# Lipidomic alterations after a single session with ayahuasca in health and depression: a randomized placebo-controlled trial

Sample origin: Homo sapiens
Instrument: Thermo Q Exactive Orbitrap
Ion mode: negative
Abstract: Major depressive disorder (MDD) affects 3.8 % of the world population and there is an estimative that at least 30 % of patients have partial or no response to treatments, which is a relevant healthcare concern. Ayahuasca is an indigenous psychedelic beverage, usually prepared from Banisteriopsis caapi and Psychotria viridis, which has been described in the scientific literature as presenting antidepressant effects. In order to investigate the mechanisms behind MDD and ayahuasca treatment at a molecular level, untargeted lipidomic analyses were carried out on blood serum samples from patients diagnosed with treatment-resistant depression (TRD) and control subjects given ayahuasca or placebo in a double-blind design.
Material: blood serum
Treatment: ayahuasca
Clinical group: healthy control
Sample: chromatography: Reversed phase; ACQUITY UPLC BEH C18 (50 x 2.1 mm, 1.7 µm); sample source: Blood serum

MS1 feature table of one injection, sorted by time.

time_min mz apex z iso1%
7.41 140.9862 9.1e4 - -
7.41 371.1707 8.3e4 - -
7.42 178.9631 1.0e5 - -
7.42 532.9815 9.8e4 - -
7.42 126.9871 8.1e4 - -
7.44 141.0111 2.8e5 - -
7.44 125.8998 1.4e5 - -
7.44 139.0230 8.7e4 - -
7.45 141.0243 1.1e5 - -
7.45 510.3286 1.0e5 - -
7.45 597.2562 9.9e4 - -
7.45 344.9989 9.7e4 - -
7.45 603.2510 9.1e4 - -
7.45 293.9454 8.8e4 - -
7.45 165.0408 8.3e4 - -
7.45 231.0872 8.3e4 - -
7.46 465.2797 1.3e5 - -
7.46 673.4315 1.2e5 - -
7.46 418.9126 1.1e5 - -
7.46 327.1810 1.1e5 - -
7.46 300.0805 1.0e5 - -
7.46 136.8630 9.5e4 - -
7.46 183.0330 8.7e4 - -
7.47 417.0908 1.1e5 - -
7.47 219.9991 1.0e5 - -
7.49 420.2968 4.4e5 1 36
7.49 618.2986 4.0e5 - -
7.49 445.2568 2.2e5 - -
7.49 134.8651 2.1e5 - -
7.49 417.0984 1.4e5 - -
7.49 215.1652 9.6e4 - -
7.49 213.0154 9.0e4 - -
7.49 104.3320 8.5e4 - -
7.49 245.1031 8.5e4 - -
7.49 314.9179 8.4e4 - -
7.50 380.0326 4.4e5 1 25
7.50 490.2497 3.4e5 - -
7.50 591.2794 2.2e5 1 50
7.50 513.3025 2.1e5 - -
7.50 417.5517 1.7e5 - -
